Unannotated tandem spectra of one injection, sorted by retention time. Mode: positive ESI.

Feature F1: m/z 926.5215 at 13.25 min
70.067:100%; 344.188:22%
227.107:19%; 120.083:17%
86.099:16%; 199.112:14%
226.123:10%; 72.083:9%
84.047:9%; 229.123:8%
98.062:7%; 217.138:7%
126.058:6%; 169.137:6%

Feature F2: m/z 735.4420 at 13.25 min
70.067:100%; 344.187:36%
72.083:28%; 227.107:23%
86.099:23%; 199.112:13%
120.083:13%; 84.047:9%
226.123:8%; 200.143:7%
229.122:7%; 101.073:6%
98.062:6%; 217.138:5%

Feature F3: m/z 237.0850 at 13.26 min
221.122:100%; 85.031:97%
57.072:50%; 72.083:40%
101.026:32%; 225.047:29%
70.067:29%; 193.126:24%
139.115:23%; 95.052:23%
83.088:21%; 149.063:20%
175.115:20%; 167.074:17%

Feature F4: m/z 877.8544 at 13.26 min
70.067:100%; 344.188:25%
227.107:20%; 86.099:17%
120.083:16%; 199.112:14%
72.083:11%; 226.123:10%
84.047:9%; 229.123:7%
98.062:7%; 101.073:6%
217.138:6%; 169.137:6%

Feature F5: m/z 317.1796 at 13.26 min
85.031:100%; 221.122:79%
72.083:57%; 70.067:53%
57.072:52%; 101.026:49%
227.107:36%; 175.115:29%
193.126:27%; 139.115:24%
86.099:22%; 83.088:19%
200.143:19%; 98.978:18%

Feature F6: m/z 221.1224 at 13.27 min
95.051:100%; 167.074:74%
85.031:30%; 221.121:24%
149.063:23%; 123.083:10%
57.072:10%; 101.026:9%
121.031:9%; 168.077:7%
72.083:7%; 96.055:6%
139.114:6%; 193.126:6%

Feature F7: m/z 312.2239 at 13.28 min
85.031:100%; 221.121:75%
101.026:48%; 57.072:42%
175.115:26%; 72.083:26%
70.067:26%; 193.126:24%
139.114:23%; 295.195:17%
83.088:17%; 227.107:16%
239.132:16%; 235.174:15%

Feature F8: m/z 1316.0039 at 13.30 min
344.188:100%; 926.515:66%
227.107:64%; 226.123:63%
340.168:54%; 120.083:53%
199.112:46%; 583.335:43%
245.133:41%; 217.138:37%
927.518:35%; 342.188:34%
229.123:33%; 455.274:25%

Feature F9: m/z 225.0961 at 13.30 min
85.031:100%; 221.121:69%
95.052:49%; 101.026:32%
167.074:30%; 57.072:26%
139.115:17%; 193.126:15%
83.088:14%; 175.115:13%
149.063:9%; 222.125:9%
161.099:8%; 72.083:8%

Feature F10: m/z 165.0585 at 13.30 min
85.031:100%; 95.051:93%
98.978:47%; 161.099:37%
149.063:18%; 57.072:17%
101.026:16%; 165.058:14%
139.115:13%; 83.088:11%
123.083:10%; 95.088:10%
123.047:9%; 81.072:9%

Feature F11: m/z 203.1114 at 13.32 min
85.031:100%; 95.051:58%
167.074:35%; 101.026:26%
57.072:19%; 139.115:19%
193.126:18%; 175.115:16%
203.111:14%; 83.088:13%
161.099:12%; 149.063:11%
121.104:9%; 195.178:8%

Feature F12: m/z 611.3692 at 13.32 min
70.067:100%; 344.188:60%
227.107:29%; 72.083:29%
86.099:23%; 199.112:13%
120.083:13%; 226.123:9%
345.191:9%; 84.047:7%
101.073:7%; 229.123:7%
245.118:7%; 340.168:6%

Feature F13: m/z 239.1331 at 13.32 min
85.031:100%; 221.121:64%
101.026:30%; 57.072:28%
139.115:16%; 193.126:14%
83.088:14%; 239.132:13%
175.115:13%; 235.174:10%
70.067:9%; 72.083:8%
222.125:8%; 203.111:7%

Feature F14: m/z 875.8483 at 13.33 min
70.067:100%; 344.187:21%
227.107:18%; 86.099:17%
120.083:16%; 199.112:13%
72.083:11%; 226.123:11%
84.047:9%; 229.123:7%
98.062:7%; 217.138:6%
169.137:6%; 101.073:6%

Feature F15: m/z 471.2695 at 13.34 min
344.188:100%; 70.067:63%
227.107:34%; 72.083:26%
86.099:20%; 345.192:16%
245.118:10%; 199.112:9%
229.159:7%; 120.084:7%
226.123:7%; 230.118:6%
101.073:5%; 342.188:5%

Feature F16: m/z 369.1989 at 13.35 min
344.188:100%; 70.067:34%
72.083:19%; 227.107:19%
345.192:16%; 86.099:13%
245.118:9%; 229.160:7%
116.073:5%; 57.072:5%
118.089:5%; 230.118:5%
120.084:4%; 199.112:4%

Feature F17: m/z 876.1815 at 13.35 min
70.067:100%; 86.099:17%
344.187:16%; 227.107:15%
120.083:15%; 72.083:12%
199.112:11%; 226.123:10%
84.047:8%; 98.062:7%
101.073:6%; 217.138:6%
169.137:6%; 229.122:6%

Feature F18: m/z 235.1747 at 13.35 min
221.122:100%; 85.031:75%
235.174:54%; 57.072:46%
225.047:27%; 101.026:24%
70.067:22%; 161.099:22%
193.126:19%; 139.115:19%
175.115:19%; 95.088:19%
95.051:18%; 72.083:17%

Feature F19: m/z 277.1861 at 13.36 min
277.186:100%; 235.175:94%
221.122:74%; 57.072:71%
85.031:59%; 70.067:43%
72.083:32%; 227.108:29%
245.119:28%; 101.026:27%
86.099:20%; 229.160:20%
193.127:20%; 95.088:19%

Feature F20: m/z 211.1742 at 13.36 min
167.074:100%; 95.052:100%
85.031:82%; 57.072:79%
137.099:46%; 95.088:44%
161.099:43%; 109.104:38%
183.121:37%; 70.067:36%
98.978:34%; 83.088:34%
171.141:34%; 81.072:33%

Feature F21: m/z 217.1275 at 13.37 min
95.052:100%; 167.074:92%
57.072:83%; 85.031:67%
137.099:46%; 95.088:44%
109.104:40%; 70.067:40%
171.142:38%; 161.099:37%
83.088:32%; 98.978:31%
72.083:30%; 81.072:30%

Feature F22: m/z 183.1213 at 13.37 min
167.074:100%; 95.051:99%
98.978:91%; 161.099:86%
57.072:38%; 165.058:34%
85.031:29%; 137.099:28%
171.141:28%; 95.088:25%
183.120:25%; 149.063:24%
109.104:23%; 116.988:23%

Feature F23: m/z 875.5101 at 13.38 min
70.067:100%; 344.188:17%
86.099:17%; 227.107:16%
120.083:15%; 72.083:12%
199.112:12%; 226.123:10%
84.047:8%; 217.138:6%
98.062:6%; 101.073:6%
169.137:6%; 197.132:6%

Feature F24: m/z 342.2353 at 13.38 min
70.067:100%; 72.083:61%
57.072:50%; 245.118:48%
227.108:48%; 86.099:44%
229.160:37%; 85.031:28%
221.122:23%; 116.073:22%
230.118:21%; 209.122:16%
95.088:16%; 101.026:15%

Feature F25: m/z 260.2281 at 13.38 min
57.072:100%; 225.048:75%
70.067:73%; 106.089:65%
72.083:49%; 221.122:49%
85.031:47%; 95.088:43%
88.078:41%; 86.099:35%
235.174:35%; 81.072:33%
109.104:33%; 69.072:31%

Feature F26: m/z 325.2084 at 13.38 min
70.067:100%; 57.072:70%
72.083:61%; 227.108:49%
245.118:45%; 86.099:43%
229.160:34%; 85.031:32%
221.122:24%; 116.073:22%
230.118:21%; 209.122:21%
95.088:21%; 235.174:19%

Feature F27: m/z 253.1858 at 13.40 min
57.072:100%; 106.089:87%
70.067:63%; 225.048:62%
88.078:57%; 95.088:42%
237.117:41%; 72.083:41%
221.122:40%; 81.072:33%
109.104:32%; 86.099:30%
85.031:28%; 209.122:28%

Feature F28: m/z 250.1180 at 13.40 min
57.072:100%; 106.089:87%
225.048:69%; 70.067:63%
88.078:57%; 221.122:45%
237.117:44%; 95.088:42%
72.083:40%; 109.104:32%
209.122:31%; 161.100:30%
81.072:30%; 69.072:29%

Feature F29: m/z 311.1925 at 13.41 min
57.072:100%; 70.067:85%
72.083:56%; 209.122:44%
86.099:40%; 237.117:39%
229.160:38%; 245.118:37%
279.201:33%; 275.170:31%
221.122:27%; 149.099:26%
95.088:26%; 293.181:26%

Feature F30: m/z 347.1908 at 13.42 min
344.189:100%; 70.067:85%
57.072:52%; 72.083:51%
86.099:39%; 245.119:31%
229.160:27%; 209.122:22%
116.074:20%; 227.108:19%
230.119:16%; 345.192:16%
237.117:16%; 149.100:15%

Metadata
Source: Buttiauxella noackiae
Acquired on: Q Exactive
Preparation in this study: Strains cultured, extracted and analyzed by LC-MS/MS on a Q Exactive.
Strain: NSW 11
Title: Tiny Earth JGI strains Batch 1
